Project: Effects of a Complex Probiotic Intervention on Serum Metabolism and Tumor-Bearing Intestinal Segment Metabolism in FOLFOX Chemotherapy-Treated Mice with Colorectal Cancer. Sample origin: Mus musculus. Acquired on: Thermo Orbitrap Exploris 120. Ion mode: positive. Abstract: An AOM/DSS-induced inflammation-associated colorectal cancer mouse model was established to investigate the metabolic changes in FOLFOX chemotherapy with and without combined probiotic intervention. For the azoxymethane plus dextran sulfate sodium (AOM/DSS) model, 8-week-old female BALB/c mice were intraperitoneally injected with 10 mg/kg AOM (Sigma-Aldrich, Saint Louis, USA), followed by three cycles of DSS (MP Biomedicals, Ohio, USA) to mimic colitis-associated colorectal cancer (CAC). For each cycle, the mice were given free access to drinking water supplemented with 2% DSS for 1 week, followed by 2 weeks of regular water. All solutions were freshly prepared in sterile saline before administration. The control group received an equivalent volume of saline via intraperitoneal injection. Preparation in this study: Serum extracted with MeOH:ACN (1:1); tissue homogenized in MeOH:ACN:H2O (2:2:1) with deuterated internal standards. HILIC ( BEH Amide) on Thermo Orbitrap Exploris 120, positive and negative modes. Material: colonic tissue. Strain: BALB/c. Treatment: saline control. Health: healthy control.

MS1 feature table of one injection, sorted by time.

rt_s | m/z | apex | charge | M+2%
227 | 497.065 | 1.1e6 | - | -
227 | 178.107 | 9.3e5 | - | -
227 | 198.038 | 8.0e5 | - | -
227 | 429.062 | 7.1e5 | - | -
227 | 372.142 | 6.7e5 | - | -
227 | 243.073 | 6.5e5 | - | -
227 | 242.115 | 6.4e5 | - | -
227 | 365.105 | 6.0e5 | - | -
227 | 219.134 | 5.3e5 | - | -
227 | 181.085 | 5.2e5 | - | -
227 | 206.152 | 4.5e5 | - | -
227 | 204.123 | 4.2e5 | - | -
227 | 280.072 | 4.2e5 | - | -
227 | 440.060 | 3.9e5 | - | -
227 | 361.058 | 3.5e5 | - | -
227 | 432.222 | 3.2e5 | - | -
227 | 207.998 | 3.1e5 | - | -
227 | 192.123 | 2.7e6 | 1 | -
227 | 170.092 | 1.7e6 | - | -
227 | 284.160 | 1.5e6 | 1 | -
227 | 333.058 | 1.3e6 | 1 | -
227 | 112.087 | 1.1e6 | - | -
227 | 355.040 | 7.1e5 | - | -
227 | 265.111 | 6.2e5 | - | -
227 | 203.139 | 6.0e5 | - | -
227 | 246.181 | 5.5e5 | - | -
227 | 371.241 | 4.6e5 | - | -
227 | 214.006 | 4.3e5 | - | -
227 | 255.098 | 4.2e5 | - | -
227 | 160.097 | 3.9e5 | - | -
227 | 246.145 | 3.6e5 | - | -
227 | 447.725 | 3.1e5 | - | -
227 | 446.236 | 3.0e5 | - | -
227 | 229.154 | 3.0e5 | - | -
227 | 201.087 | 3.0e5 | - | -
227 | 345.213 | 2.9e5 | - | -
227 | 414.187 | 2.4e5 | - | -
228 | 276.144 | 1.3e6 | - | -
228 | 346.172 | 8.3e5 | - | -
228 | 377.021 | 4.5e5 | - | -
228 | 213.098 | 4.0e5 | - | -
228 | 328.161 | 2.7e5 | - | -
228 | 281.107 | 2.6e5 | - | -
228 | 255.134 | 2.4e5 | - | -
228 | 249.107 | 2.4e5 | - | -
228 | 369.214 | 2.2e5 | - | -
228 | 533.296 | 2.2e5 | - | -
228 | 328.057 | 2.2e5 | - | -
228 | 303.177 | 1.8e5 | - | -
228 | 255.182 | 1.8e5 | - | -
228 | 177.024 | 1.8e5 | - | -
229 | 309.144 | 7.6e5 | - | -
229 | 415.047 | 6.5e5 | - | -
229 | 347.044 | 4.1e5 | - | -
229 | 435.112 | 3.3e5 | - | -
229 | 284.126 | 2.5e5 | - | -
229 | 288.229 | 2.0e5 | - | -
229 | 353.057 | 1.9e5 | - | -
229 | 134.045 | 2.2e6 | - | -
229 | 178.009 | 2.1e6 | - | -
229 | 168.077 | 1.8e6 | 1 | -
229 | 602.308 | 1.1e6 | 1 | -
229 | 199.991 | 7.0e5 | - | -
229 | 336.165 | 6.6e5 | - | -
229 | 242.964 | 5.1e5 | - | -
229 | 333.028 | 4.9e5 | - | -
229 | 193.983 | 3.5e5 | - | -
229 | 355.010 | 3.4e5 | - | -
229 | 245.124 | 3.2e5 | - | -
229 | 176.067 | 3.0e5 | - | -
230 | 384.115 | 2.8e6 | - | -
230 | 283.165 | 2.7e6 | - | -
230 | 314.171 | 1.4e6 | 1 | -
230 | 271.165 | 8.2e5 | - | -
230 | 534.143 | 6.2e5 | - | -
230 | 134.081 | 5.7e5 | - | -
230 | 358.126 | 4.9e5 | - | -
230 | 260.975 | 4.4e5 | - | -
230 | 346.027 | 2.6e5 | - | -
230 | 345.127 | 2.4e5 | - | -
230 | 220.072 | 2.3e5 | - | -
230 | 387.140 | 2.1e5 | - | -
230 | 323.144 | 1.9e5 | - | -
231 | 740.877 | 2.0e6 | 2 | -
231 | 175.108 | 7.4e5 | - | -
231 | 102.091 | 5.5e5 | - | -
231 | 537.278 | 4.5e5 | 1 | -
231 | 357.213 | 4.4e5 | - | -
231 | 373.051 | 3.7e5 | - | -
231 | 352.055 | 3.5e5 | - | -
231 | 364.039 | 3.4e5 | - | -
231 | 158.081 | 3.3e5 | - | -
231 | 133.080 | 2.9e5 | - | -
231 | 302.063 | 2.7e5 | - | -
231 | 395.033 | 2.5e5 | - | -
231 | 215.965 | 2.4e5 | - | -
231 | 112.039 | 2.3e5 | - | -
231 | 220.118 | 1.6e6 | - | -
231 | 162.076 | 1.1e6 | - | -
231 | 324.097 | 1.1e6 | - | -
231 | 331.209 | 1.1e6 | 1 | -
231 | 156.102 | 7.9e5 | - | -
231 | 487.262 | 7.2e5 | - | -
231 | 430.205 | 6.9e5 | - | -
231 | 389.214 | 6.0e5 | - | -
231 | 299.160 | 5.6e5 | - | -
231 | 243.037 | 4.8e5 | - | -
231 | 419.081 | 4.8e5 | - | -
231 | 265.020 | 3.8e5 | - | -
231 | 291.077 | 3.4e5 | - | -
231 | 324.046 | 3.2e5 | - | -
231 | 178.992 | 3.1e5 | - | -
231 | 303.131 | 2.7e5 | - | -
231 | 284.052 | 2.5e5 | - | -
231 | 266.043 | 2.1e5 | - | -
232 | 361.183 | 2.0e6 | 1 | -
232 | 286.043 | 1.5e6 | - | -
232 | 320.056 | 1.4e6 | - | -
232 | 276.167 | 1.3e6 | 1 | -
232 | 402.209 | 1.3e6 | - | -
232 | 219.097 | 1.0e6 | - | -
232 | 295.165 | 5.8e5 | - | -
232 | 206.055 | 5.1e5 | - | -
232 | 441.155 | 3.2e5 | - | -
232 | 235.128 | 2.8e5 | - | -
232 | 589.141 | 2.2e5 | - | -
232 | 829.468 | 1.9e5 | 2 | -
232 | 293.091 | 1.8e5 | - | -
233 | 146.165 | 2.1e6 | 1 | -
233 | 188.176 | 1.7e6 | - | -
233 | 330.073 | 1.1e6 | 1 | -
233 | 276.155 | 1.1e6 | - | -
233 | 270.145 | 1.0e6 | 1 | -
233 | 401.214 | 6.9e5 | - | -
233 | 129.102 | 6.0e5 | - | -
233 | 266.123 | 4.7e5 | - | -
233 | 370.052 | 4.4e5 | - | -
233 | 417.245 | 4.2e5 | - | -
233 | 84.081 | 3.7e5 | - | -
233 | 107.967 | 3.5e5 | - | -
233 | 361.220 | 3.0e5 | - | -
233 | 126.102 | 2.8e5 | - | -
233 | 392.034 | 2.5e5 | - | -
233 | 144.927 | 1.9e5 | - | -
233 | 172.072 | 1.9e5 | - | -
233 | 159.113 | 1.9e5 | - | -
233 | 288.106 | 1.8e5 | - | -
233 | 348.070 | 3.2e6 | 1 | -
233 | 222.014 | 2.0e6 | - | -
233 | 213.027 | 1.9e6 | - | -
233 | 72.081 | 1.9e6 | 1 | -
233 | 91.050 | 1.7e6 | - | -
233 | 243.995 | 1.7e6 | - | -
233 | 89.107 | 1.5e6 | - | -
233 | 278.076 | 1.0e6 | - | -
233 | 165.051 | 9.6e5 | - | -
233 | 272.172 | 9.3e5 | - | -
233 | 294.050 | 5.3e5 | - | -
233 | 156.149 | 5.2e5 | - | -
233 | 296.087 | 4.4e5 | - | -
233 | 128.953 | 3.0e5 | - | -
233 | 140.118 | 2.8e5 | - | -
233 | 186.124 | 2.4e5 | - | -
233 | 104.992 | 2.3e5 | - | -
233 | 201.198 | 2.3e5 | - | -
233 | 192.098 | 1.9e5 | - | -
234 | 83.060 | 2.6e6 | - | -
234 | 132.102 | 1.1e6 | - | -
234 | 157.083 | 5.3e5 | - | -
234 | 272.161 | 4.7e5 | - | -
234 | 88.112 | 4.2e5 | - | -
234 | 346.047 | 2.5e5 | - | -
234 | 163.050 | 2.1e5 | - | -
235 | 285.119 | 2.1e6 | 1 | -
235 | 332.052 | 1.6e6 | - | -
235 | 293.044 | 1.2e6 | - | -
235 | 235.092 | 1.2e6 | - | -
235 | 110.071 | 5.8e5 | - | -
235 | 128.070 | 5.6e5 | - | -
235 | 269.150 | 5.4e5 | - | -
235 | 316.151 | 4.9e5 | - | -
235 | 129.066 | 3.5e5 | - | -
235 | 403.230 | 3.1e5 | - | -
235 | 341.973 | 3.0e5 | - | -
235 | 375.188 | 3.0e5 | - | -
235 | 73.040 | 2.2e5 | - | -
235 | 352.083 | 2.1e5 | - | -
235 | 607.116 | 1.8e5 | - | -
235 | 304.017 | 3.3e6 | 1 | -
235 | 541.081 | 3.2e6 | 1 | -
235 | 276.119 | 3.0e6 | 1 | -
235 | 298.009 | 3.0e6 | - | -
235 | 242.042 | 2.5e6 | - | -
235 | 106.050 | 2.4e6 | - | -
235 | 563.063 | 1.6e6 | - | -
235 | 173.021 | 1.4e6 | - | -
235 | 205.118 | 1.3e6 | - | -
235 | 319.991 | 1.3e6 | - | -
235 | 174.087 | 1.2e6 | - | -
235 | 133.061 | 1.0e6 | - | -
